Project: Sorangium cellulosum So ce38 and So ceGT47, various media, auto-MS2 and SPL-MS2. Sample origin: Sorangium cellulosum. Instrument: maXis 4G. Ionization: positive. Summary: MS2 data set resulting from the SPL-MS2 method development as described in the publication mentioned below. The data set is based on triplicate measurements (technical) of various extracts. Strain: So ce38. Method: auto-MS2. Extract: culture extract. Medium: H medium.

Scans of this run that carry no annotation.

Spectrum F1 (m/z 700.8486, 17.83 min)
[
559.5071(100)
560.5103(30)
561.5192(12)
509.4920(8)
563.5056(8)
306.2780(7)
279.2689(6)
562.5311(4)
]

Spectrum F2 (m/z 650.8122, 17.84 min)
[
509.4908(100)
510.4947(42)
511.4970(9)
268.2626(9)
370.6931(6)
285.2764(6)
636.5237(4)
636.9481(4)
606.4796(4)
]

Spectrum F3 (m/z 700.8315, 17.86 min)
[
559.5071(100)
560.5090(33)
561.5182(13)
306.2777(8)
563.5004(7)
395.2536(6)
509.4987(6)
562.5226(5)
547.4988(5)
554.4897(5)
]

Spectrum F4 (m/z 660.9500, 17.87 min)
[
617.4890(100)
279.2665(56)
618.4917(42)
395.2547(37)
377.2441(16)
280.2694(16)
281.2825(15)
263.2724(15)
619.4955(14)
261.2590(14)
173.0210(13)
396.2587(8)
650.5089(7)
358.7267(5)
297.2786(5)
260.2671(5)
180.0414(4)
519.5181(4)
359.7257(4)
420.2791(4)
409.2542(4)
]

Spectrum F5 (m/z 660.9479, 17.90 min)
[
617.4886(100)
618.4926(36)
279.2689(31)
395.2549(31)
263.2747(14)
261.2578(13)
619.4930(12)
281.2825(12)
297.2791(12)
396.2593(11)
173.0225(11)
280.2740(8)
223.2460(7)
520.5205(7)
212.9914(6)
521.4891(5)
265.1214(5)
636.5299(5)
151.1478(5)
221.2268(4)
155.0114(4)
235.2419(4)
]

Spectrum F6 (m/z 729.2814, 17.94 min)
[
588.5335(100)
570.5225(61)
586.5165(53)
589.5344(47)
587.5220(27)
304.2991(27)
571.5259(26)
660.5305(23)
568.5087(22)
362.3056(21)
590.5411(20)
550.4924(16)
285.2575(16)
302.2841(14)
569.5078(14)
711.5436(13)
552.5115(13)
686.5439(12)
266.2471(10)
207.2110(10)
572.5366(10)
712.5502(10)
]

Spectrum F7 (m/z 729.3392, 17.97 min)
[
588.5336(100)
570.5229(60)
586.5172(48)
589.5374(45)
552.5095(24)
587.5215(24)
362.3047(24)
568.5045(22)
660.5289(18)
571.5281(17)
304.2995(17)
364.3194(13)
711.5396(13)
590.5426(12)
569.5104(12)
285.2564(12)
686.5474(11)
302.2816(9)
363.3059(8)
557.4899(8)
553.5179(8)
572.5325(8)
]

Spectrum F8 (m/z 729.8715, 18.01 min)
[
588.5320(100)
570.5240(39)
589.5356(38)
586.5172(27)
304.3016(26)
571.5240(19)
285.2581(18)
590.5408(17)
587.5205(16)
569.5107(15)
362.3040(14)
568.5083(13)
552.5132(12)
550.4970(10)
266.2483(9)
292.2659(9)
344.2940(9)
302.2827(8)
551.5008(7)
572.5344(6)
711.5386(6)
308.2599(6)
]

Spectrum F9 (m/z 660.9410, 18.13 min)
[
617.4875(100)
618.4900(52)
279.2687(45)
395.2549(36)
297.2784(18)
619.4957(17)
173.0222(16)
636.5351(15)
261.2562(12)
562.5523(11)
263.2729(10)
262.2594(10)
280.2705(9)
396.2603(9)
413.2635(9)
414.2706(8)
587.5283(8)
298.2822(7)
221.2251(6)
179.1786(6)
519.5116(6)
180.0436(6)
]

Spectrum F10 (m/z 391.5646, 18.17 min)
[
149.0245(100)
167.0349(33)
150.0261(9)
279.1545(9)
]

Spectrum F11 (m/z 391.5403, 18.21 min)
[
149.0245(100)
167.0350(25)
150.0268(7)
]

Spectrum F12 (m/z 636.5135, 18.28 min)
[
269.2844(100)
311.2935(80)
283.2626(77)
593.4860(67)
594.4904(62)
270.2878(45)
285.2798(43)
383.2531(36)
211.2426(19)
284.2666(19)
309.2779(15)
]

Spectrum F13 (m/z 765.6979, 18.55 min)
[
765.7004(100)
561.5114(26)
562.5147(9)
550.6286(6)
357.3252(5)
309.2755(3)
563.5173(3)
327.2662(3)
551.6263(2)
]

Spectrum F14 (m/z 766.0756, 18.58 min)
[
561.5115(100)
562.5152(44)
563.5167(11)
357.3286(8)
269.2808(8)
763.6810(8)
310.2785(7)
]

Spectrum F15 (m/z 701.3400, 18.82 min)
[
355.0694(100)
559.5063(77)
356.0712(40)
560.5104(40)
371.0997(39)
341.0165(38)
560.5347(34)
429.0876(33)
281.0513(32)
223.0645(30)
266.9991(27)
561.5204(24)
372.1010(19)
297.0809(18)
563.5025(16)
357.0656(14)
342.0193(12)
306.2751(12)
304.2993(12)
282.0533(11)
657.4838(10)
660.5308(10)
]

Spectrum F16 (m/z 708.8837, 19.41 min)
[
663.4510(100)
607.3896(80)
551.3267(64)
495.2643(33)
664.4553(31)
608.3918(30)
552.3295(29)
496.2668(13)
665.4629(9)
609.3959(9)
553.3340(8)
439.2035(6)
570.4885(6)
307.2593(5)
285.2570(5)
497.2734(4)
634.5192(4)
552.4745(4)
534.4833(4)
]

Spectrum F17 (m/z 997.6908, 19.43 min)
[
997.6951(100)
995.6703(9)
993.6590(7)
685.4620(4)
686.4611(4)
994.7607(3)
607.3804(3)
277.2177(3)
]

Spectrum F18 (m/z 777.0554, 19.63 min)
[
355.0690(100)
371.1000(64)
281.0497(48)
341.0171(46)
356.0690(43)
223.0639(40)
429.0875(34)
357.0669(25)
445.1196(21)
430.0861(18)
266.9962(18)
342.0179(18)
372.1002(17)
297.0826(17)
282.0511(14)
299.0616(11)
503.1072(10)
343.0140(9)
373.0986(9)
358.0654(7)
653.4938(7)
431.0850(7)
]

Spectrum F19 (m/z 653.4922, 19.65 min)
[
653.4932(100)
337.2755(3)
651.4769(3)
371.2396(3)
295.7280(2)
622.5102(2)
549.4839(2)
509.4882(2)
]

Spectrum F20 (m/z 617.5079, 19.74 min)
[
617.5099(100)
615.4929(23)
614.4825(3)
]

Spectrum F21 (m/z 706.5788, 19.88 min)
[
323.2936(100)
324.2992(20)
562.5247(11)
175.1319(9)
233.1696(7)
665.4893(7)
703.5985(6)
563.5312(5)
551.3218(5)
607.3884(5)
]

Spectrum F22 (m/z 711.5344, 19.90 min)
[
711.5361(100)
636.5291(4)
323.2987(3)
573.5201(3)
552.3307(2)
694.0744(2)
709.5226(2)
686.9165(2)
392.3149(2)
706.5784(2)
570.4875(2)
672.4877(2)
686.5530(2)
624.5240(2)
660.5219(2)
]

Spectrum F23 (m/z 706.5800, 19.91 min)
[
323.2938(100)
324.2966(26)
381.3336(13)
663.4511(10)
607.3875(9)
608.3896(8)
562.5240(8)
703.5993(8)
664.4576(6)
665.4799(6)
363.3280(6)
555.4302(5)
689.5574(5)
]

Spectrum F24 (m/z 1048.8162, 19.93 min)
[
309.2774(100)
1048.8234(33)
310.2816(22)
743.5262(6)
335.2959(6)
813.4443(6)
353.3031(5)
311.2826(5)
963.6047(5)
828.5982(5)
435.0431(5)
826.4471(5)
613.4810(5)
813.3929(5)
987.5127(4)
826.1999(4)
953.6732(4)
612.5496(4)
982.7135(4)
636.5283(4)
354.3062(4)
960.7445(4)
]

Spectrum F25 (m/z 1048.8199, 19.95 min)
[
309.2790(100)
1048.8215(45)
310.2819(14)
397.3310(8)
353.3022(6)
820.7052(6)
968.0286(5)
965.6835(5)
441.3585(5)
436.8031(5)
686.5419(4)
931.7627(4)
672.4905(4)
783.5380(4)
919.8508(4)
966.7196(4)
336.2951(4)
636.5343(4)
774.5486(4)
780.5743(4)
944.7631(4)
995.7631(4)
]

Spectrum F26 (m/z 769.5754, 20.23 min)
[
769.5781(100)
636.5309(8)
637.5347(5)
634.7164(5)
767.5638(4)
672.4789(4)
206.9043(4)
767.6850(4)
698.4982(4)
767.6444(4)
657.2347(4)
655.4906(3)
765.6382(3)
]

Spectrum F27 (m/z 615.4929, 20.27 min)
[
615.4943(100)
613.4824(20)
337.2760(5)
]

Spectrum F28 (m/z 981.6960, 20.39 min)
[
981.7002(100)
979.6823(29)
977.6730(13)
309.2764(12)
978.7824(7)
310.2843(7)
279.2316(6)
978.6567(6)
559.5050(5)
874.7864(5)
507.3694(5)
547.3870(4)
593.4902(4)
806.4335(4)
669.4678(4)
283.2650(4)
335.2146(4)
351.2535(4)
979.7905(4)
355.0745(4)
977.7337(4)
]

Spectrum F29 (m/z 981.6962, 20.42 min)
[
981.6987(100)
979.6807(24)
283.2651(8)
977.6786(8)
978.6808(6)
903.6600(6)
977.6303(5)
615.5002(4)
277.2166(4)
572.4127(4)
895.6451(4)
281.2467(4)
669.4654(4)
309.2752(4)
295.2159(4)
686.4658(4)
835.4679(4)
280.2337(3)
279.2277(3)
]
